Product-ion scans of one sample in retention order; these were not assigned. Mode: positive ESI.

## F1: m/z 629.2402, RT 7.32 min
629.2388 [100] / 627.4285 [2] / 627.3900 [2] / 626.3417 [2] / 626.0129 [1] / 508.2069 [4] / 507.2016 [18] / 449.1693 [1] / 410.1332 [7] / 409.1287 [27] / 287.0903 [2] / 262.1144 [6] / 261.1115 [27] / 163.0768 [2] / 133.0862 [1] / 89.0604 [1]

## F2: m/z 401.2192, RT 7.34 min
399.3116 [100] / 399.2069 [5] / 350.2146 [6] / 347.1539 [4] / 337.1097 [7] / 291.1005 [6] / 285.1727 [5] / 267.1601 [7] / 169.0151 [16] / 159.0290 [9] / 141.0192 [9] / 135.1180 [7] / 123.0094 [12]

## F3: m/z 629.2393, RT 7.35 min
629.2391 [100] / 508.2036 [7] / 507.2025 [15] / 410.1321 [7] / 409.1280 [30] / 287.0922 [4] / 262.1151 [4] / 261.1121 [38] / 243.1010 [3] / 189.0168 [2]

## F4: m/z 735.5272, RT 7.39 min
735.5266 [100] / 733.9577 [1] / 733.4890 [2] / 733.4052 [1] / 732.9501 [1] / 732.5652 [1] / 732.4796 [1] / 732.4019 [1] / 616.4256 [1] / 421.2324 [1] / 395.3703 [1] / 338.1081 [1]

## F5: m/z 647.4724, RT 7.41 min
647.4727 [100] / 645.6910 [1] / 645.4301 [2] / 644.4361 [1] / 644.3588 [1] / 626.3321 [1] / 338.1150 [1] / 337.1060 [13] / 149.0590 [1]

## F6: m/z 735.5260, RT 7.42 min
735.5270 [100] / 733.9560 [1] / 733.4997 [3] / 732.5002 [3] / 732.4104 [1] / 548.3653 [1] / 337.1058 [1] / 145.1010 [1]

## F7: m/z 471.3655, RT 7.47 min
471.3680 [100] / 469.3264 [2] / 455.3424 [3] / 454.3405 [13] / 453.3363 [40] / 435.3310 [3] / 426.3461 [3] / 425.3452 [12] / 384.3351 [6] / 383.3334 [12] / 366.2905 [2] / 365.3248 [2] / 339.2662 [2] / 149.1327 [2]

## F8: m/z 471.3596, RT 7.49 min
455.3413 [7] / 454.3421 [36] / 453.3389 [100] / 435.3361 [5] / 426.3508 [12] / 425.3448 [28] / 407.3400 [4] / 384.3349 [13] / 383.3318 [39] / 367.3018 [6] / 259.2098 [6] / 159.1191 [4] / 133.1029 [5]

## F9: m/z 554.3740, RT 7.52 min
554.3749 [100] / 552.3699 [2] / 551.6409 [1] / 551.3658 [1] / 518.3318 [2] / 517.3300 [7] / 511.3003 [1] / 495.3515 [2]

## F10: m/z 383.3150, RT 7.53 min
383.3164 [100] / 381.3336 [25] / 365.2969 [3] / 145.0418 [2] / 131.0298 [4] / 129.0452 [4] / 127.0319 [3] / 111.0359 [5] / 95.0046 [2]

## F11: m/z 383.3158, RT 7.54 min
383.3150 [100] / 381.3305 [22] / 381.2857 [2] / 365.2949 [3] / 363.3185 [6] / 347.2949 [2] / 145.0405 [4] / 129.0487 [3] / 127.0327 [4] / 111.0367 [5] / 99.0813 [2]

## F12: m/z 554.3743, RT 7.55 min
554.3746 [100] / 552.3936 [2] / 551.6348 [2] / 551.3821 [5] / 517.3217 [3] / 510.2881 [2] / 497.3583 [2] / 261.1418 [1]

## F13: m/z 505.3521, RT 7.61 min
505.3531 [100] / 503.3908 [4] / 503.3403 [5] / 503.2859 [1] / 502.3822 [12] / 465.3322 [1] / 449.3099 [1] / 338.1611 [1] / 337.1619 [3] / 188.0676 [1] / 127.0364 [2]

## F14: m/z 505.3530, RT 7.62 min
505.3519 [100] / 503.3749 [3] / 503.3296 [5] / 502.3806 [11] / 377.1966 [2] / 337.1685 [1] / 225.1108 [1] / 199.0945 [1] / 188.0749 [1] / 163.1170 [1]

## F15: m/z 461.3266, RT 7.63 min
461.3253 [100] / 459.4751 [2] / 459.3630 [7] / 459.3157 [3] / 458.4662 [2] / 458.3556 [22] / 293.1415 [4]

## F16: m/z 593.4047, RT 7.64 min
593.4048 [100] / 591.4324 [5] / 591.3882 [6] / 591.3206 [2] / 590.8809 [2] / 590.4332 [25] / 589.4309 [1] / 466.2480 [1] / 465.2687 [1] / 412.3643 [2] / 411.3631 [4] / 337.0956 [1] / 199.0941 [1] / 159.1155 [1] / 95.0870 [2]

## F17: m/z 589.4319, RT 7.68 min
589.4304 [100] / 587.4130 [4] / 587.2579 [1] / 586.2620 [3] / 411.3699 [2] / 395.2061 [4] / 394.3520 [1] / 393.3503 [2] / 317.1775 [2]

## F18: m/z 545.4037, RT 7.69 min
545.4050 [100] / 477.3318 [1]

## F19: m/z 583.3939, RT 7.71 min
583.3948 [100] / 581.4113 [2] / 581.3651 [2] / 581.2932 [2] / 580.3982 [2] / 558.0170 [2] / 463.2132 [3] / 365.1351 [4] / 177.1281 [2] / 163.0757 [1]

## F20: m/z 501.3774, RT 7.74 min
501.3763 [100] / 499.3741 [3] / 499.3449 [3] / 498.3593 [2] / 311.2599 [1] / 191.1078 [1]

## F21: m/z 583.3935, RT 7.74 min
583.3943 [100] / 581.4153 [1] / 581.2957 [1] / 463.2064 [2] / 365.1399 [1] / 337.1050 [1] / 235.0957 [1] / 217.1251 [1]

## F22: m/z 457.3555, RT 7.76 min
457.3549 [100] / 455.3507 [5] / 439.3616 [4] / 422.3497 [2] / 421.3483 [4] / 421.3174 [3] / 193.1252 [3] / 175.1468 [4] / 147.1193 [2] / 145.1010 [2] / 135.0827 [3] / 133.1005 [2] / 109.0996 [3] / 95.0861 [2] / 93.0703 [3]

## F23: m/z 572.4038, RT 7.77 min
570.4090 [57] / 569.4037 [100] / 563.3826 [14] / 561.3615 [7] / 505.3352 [13] / 448.2944 [6] / 447.2942 [22] / 389.2563 [13] / 365.1434 [8] / 331.2140 [6] / 261.1101 [6] / 175.1320 [21] / 117.0905 [37]

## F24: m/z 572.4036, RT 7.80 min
572.4030 [7] / 570.4084 [37] / 569.4033 [100] / 564.3849 [6] / 563.3794 [5] / 517.2528 [7] / 505.3387 [10] / 447.2945 [8] / 429.2778 [7] / 337.1089 [7] / 313.1983 [6] / 277.2213 [4] / 81.0306 [6]

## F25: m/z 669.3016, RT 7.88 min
667.4114 [14] / 603.3214 [6] / 602.3194 [20] / 601.3176 [100] / 545.2554 [10] / 545.2140 [4] / 527.2423 [15] / 499.2402 [7] / 337.1036 [4] / 315.0985 [37] / 259.0321 [7] / 179.0700 [6]

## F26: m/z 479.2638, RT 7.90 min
479.2640 [100] / 477.3292 [15] / 477.2429 [5] / 476.3275 [5] / 425.2045 [6] / 424.2079 [7] / 423.1997 [43] / 421.3085 [9] / 367.1337 [11] / 157.1034 [6]

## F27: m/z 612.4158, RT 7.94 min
612.4155 [100] / 610.3405 [9] / 609.9144 [2] / 609.8472 [2] / 609.4023 [4] / 609.3456 [15] / 317.1698 [3] / 315.0955 [3] / 269.1339 [1] / 179.0714 [2]

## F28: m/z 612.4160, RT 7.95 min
612.4164 [100] / 610.3440 [5] / 609.8570 [1] / 609.4243 [1] / 609.3448 [10] / 561.2444 [2] / 543.2358 [1] / 515.2362 [3] / 389.1714 [2] / 317.1732 [4] / 315.0973 [4] / 284.2668 [1] / 283.2657 [5] / 269.1375 [4] / 259.0344 [2] / 167.0696 [1]

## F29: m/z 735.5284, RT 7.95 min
735.5274 [100] / 733.5126 [11] / 733.4659 [7] / 732.5490 [7] / 732.5028 [6] / 732.4500 [8] / 365.1348 [6] / 337.1061 [5] / 225.1479 [4] / 184.0757 [14]

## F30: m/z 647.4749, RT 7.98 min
647.4731 [100] / 645.4506 [1] / 645.3412 [1] / 644.4717 [1] / 612.9138 [1] / 612.4219 [1] / 506.3014 [1] / 338.1106 [2] / 337.1055 [12]

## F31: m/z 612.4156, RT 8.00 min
612.4160 [100] / 610.3484 [4] / 610.2871 [1] / 609.8494 [1] / 609.3415 [10] / 551.3162 [1] / 543.2244 [1] / 389.1740 [1] / 359.2054 [1] / 351.1531 [1] / 317.1752 [1] / 315.0958 [3] / 295.2094 [1] / 269.1410 [2] / 259.0339 [1] / 209.0573 [1] / 140.0678 [1] / 137.0376 [1]

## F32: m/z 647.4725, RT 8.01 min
647.4733 [100] / 645.4210 [4] / 645.3595 [2] / 644.4228 [3] / 643.8849 [2] / 519.2558 [4] / 505.2781 [2] / 389.1227 [2] / 347.1932 [2] / 338.1074 [5] / 337.1052 [44]

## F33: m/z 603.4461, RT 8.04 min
603.4468 [100] / 601.4323 [4] / 601.3605 [3] / 601.3120 [11] / 600.4490 [3] / 564.3903 [3] / 563.3732 [4] / 561.3653 [2] / 505.3339 [5] / 447.2979 [4] / 445.2724 [2] / 389.2505 [5] / 365.1350 [2] / 331.2141 [2] / 315.0987 [4] / 313.1989 [2] / 309.2803 [2] / 233.1775 [4] / 179.0735 [2] / 175.1279 [3] / 157.1036 [3] / 117.0918 [7]

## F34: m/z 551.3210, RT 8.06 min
551.3204 [100] / 549.3748 [2] / 549.3054 [5] / 519.3038 [3] / 496.2610 [2] / 495.2555 [5] / 478.2535 [3] / 477.2460 [12] / 452.2732 [1] / 451.2660 [9] / 450.2570 [2] / 449.2529 [17] / 422.1934 [1] / 421.1819 [2] / 395.2046 [1] / 393.1914 [2] / 391.1782 [1]

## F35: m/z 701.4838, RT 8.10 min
701.4874 [100] / 699.4691 [10] / 699.4386 [8] / 699.3905 [10] / 698.5371 [5] / 698.4819 [7] / 670.3677 [6] / 365.1443 [10] / 184.0751 [48]

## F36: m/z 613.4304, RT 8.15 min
613.4324 [92] / 611.9083 [64] / 611.4045 [100] / 610.4146 [6] / 610.3464 [24] / 327.2362 [5] / 318.1735 [5] / 317.1751 [10]

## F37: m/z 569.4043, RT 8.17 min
569.4029 [100] / 567.3738 [9] / 567.3210 [6] / 566.3828 [9] / 421.2859 [4] / 399.3147 [5]

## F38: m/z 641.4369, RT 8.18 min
641.4362 [100] / 639.5071 [1] / 639.4533 [2] / 639.3831 [3] / 638.3601 [1] / 523.3591 [1] / 337.1003 [1] / 305.1586 [3] / 125.0959 [1]

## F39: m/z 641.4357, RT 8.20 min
641.4360 [100] / 639.4506 [1] / 639.3810 [1] / 638.4609 [1] / 305.1559 [1]

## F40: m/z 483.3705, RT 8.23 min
483.3741 [16] / 481.3657 [100] / 255.2168 [4] / 171.1030 [8] / 125.0965 [8]

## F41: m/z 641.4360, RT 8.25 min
641.4363 [100] / 639.4436 [1] / 639.3979 [1] / 638.4478 [1] / 638.3576 [1] / 305.1550 [1]

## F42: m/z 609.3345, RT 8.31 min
609.3386 [100] / 607.4685 [6] / 607.3268 [23] / 606.7123 [5] / 554.2631 [5] / 553.2681 [6] / 507.2613 [5] / 497.2043 [6] / 479.2640 [10] / 441.1435 [4] / 437.3405 [5] / 337.1069 [5] / 93.0690 [4]

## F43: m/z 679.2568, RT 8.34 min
677.4438 [26] / 677.3890 [6] / 366.1382 [25] / 365.1380 [100] / 338.1086 [14] / 337.1049 [60]

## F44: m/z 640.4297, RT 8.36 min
640.4297 [100] / 638.4376 [4] / 638.3715 [6] / 637.4075 [11]

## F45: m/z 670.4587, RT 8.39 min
670.4571 [100] / 667.4978 [2] / 667.3871 [4] / 337.1096 [2] / 252.2693 [3]

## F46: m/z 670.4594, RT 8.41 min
670.4583 [100] / 668.4805 [1] / 667.8901 [1] / 667.4924 [2] / 667.4254 [2] / 667.0825 [2] / 365.1357 [1] / 325.1960 [1]

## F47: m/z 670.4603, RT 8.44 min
670.4588 [100] / 668.4277 [1] / 667.7425 [1] / 667.5143 [1] / 667.4622 [1] / 667.3987 [2] / 667.0829 [1]

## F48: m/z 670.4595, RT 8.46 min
670.4594 [100] / 667.4222 [1] / 667.0804 [1] / 617.3181 [1] / 543.2318 [1] / 499.2544 [1] / 408.2131 [1] / 407.2069 [6]

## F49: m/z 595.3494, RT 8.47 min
595.3494 [100] / 593.7054 [6] / 593.4049 [7] / 593.3345 [41] / 539.2849 [13] / 538.2711 [6] / 537.2672 [10] / 261.0373 [5]

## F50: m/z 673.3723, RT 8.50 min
673.3709 [19] / 671.4622 [35] / 670.9601 [82] / 670.4587 [100] / 407.2061 [9]

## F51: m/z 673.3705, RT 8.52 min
673.3714 [15] / 671.4612 [40] / 670.9594 [89] / 670.4573 [100] / 407.2053 [8]

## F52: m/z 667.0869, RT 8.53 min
667.0841 [100] / 665.4953 [61] / 665.4008 [15] / 664.6071 [27] / 459.3279 [13] / 447.2908 [11] / 282.2741 [14] / 264.2689 [24]

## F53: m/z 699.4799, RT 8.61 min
699.4790 [100] / 697.4791 [3] / 665.4396 [1] / 337.1047 [2] / 184.0732 [2] / 139.0784 [1] / 117.0913 [1]

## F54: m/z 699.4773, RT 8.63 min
699.4792 [100] / 696.4786 [1] / 696.0991 [1] / 184.0733 [3] / 117.0911 [1]

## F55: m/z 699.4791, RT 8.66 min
699.4787 [100] / 697.4625 [1] / 696.4523 [1] / 337.1036 [1] / 184.0744 [1]

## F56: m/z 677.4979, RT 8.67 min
674.4700 [4] / 538.5135 [4] / 366.1393 [16] / 365.1384 [100] / 338.1080 [7] / 337.1037 [57] / 233.1751 [10] / 175.1322 [8] / 157.1245 [7] / 117.0905 [18] / 115.0753 [6] / 108.0865 [5] / 99.0803 [7] / 87.0459 [6]

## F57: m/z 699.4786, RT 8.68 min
699.4785 [100] / 184.0723 [1]

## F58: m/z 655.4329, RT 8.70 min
655.4342 [100] / 653.4496 [5] / 652.4266 [8] / 638.6097 [5] / 633.4304 [4] / 632.9327 [4] / 632.4395 [7] / 339.1131 [9] / 338.1090 [46] / 337.1061 [52] / 300.2890 [5]

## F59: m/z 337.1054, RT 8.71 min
337.1050 [47] / 257.2664 [16] / 256.2635 [100]

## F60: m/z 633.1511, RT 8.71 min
633.1511 [100] / 631.4563 [2] / 631.4107 [1] / 630.4626 [2] / 629.4866 [1] / 597.3937 [1] / 357.0665 [2] / 356.0713 [2] / 343.0146 [2] / 287.0067 [1] / 286.0095 [1] / 283.0504 [1] / 225.0609 [2] / 224.0640 [1]

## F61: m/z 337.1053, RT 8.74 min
337.1037 [98] / 257.2673 [11] / 256.2653 [100] / 256.2327 [6] / 88.0771 [6]

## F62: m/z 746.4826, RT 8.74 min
746.4800 [100] / 744.5272 [2] / 743.5236 [3] / 725.8343 [2] / 604.5421 [4] / 603.5350 [13] / 365.1389 [2] / 337.1035 [4] / 184.0740 [4] / 133.0831 [2]

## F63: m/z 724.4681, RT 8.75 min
724.4668 [100] / 722.4618 [2] / 721.5005 [2] / 599.4214 [2] / 593.3325 [3] / 177.1102 [2] / 156.0771 [2]

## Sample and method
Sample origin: Homo sapiens
Mass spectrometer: maXis
Preparation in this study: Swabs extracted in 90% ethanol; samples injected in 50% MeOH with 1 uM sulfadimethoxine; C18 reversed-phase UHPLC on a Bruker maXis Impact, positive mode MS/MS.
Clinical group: pregnant
Method: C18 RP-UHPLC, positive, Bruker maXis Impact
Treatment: before probiotic supplement
Material: rectal swab
Project: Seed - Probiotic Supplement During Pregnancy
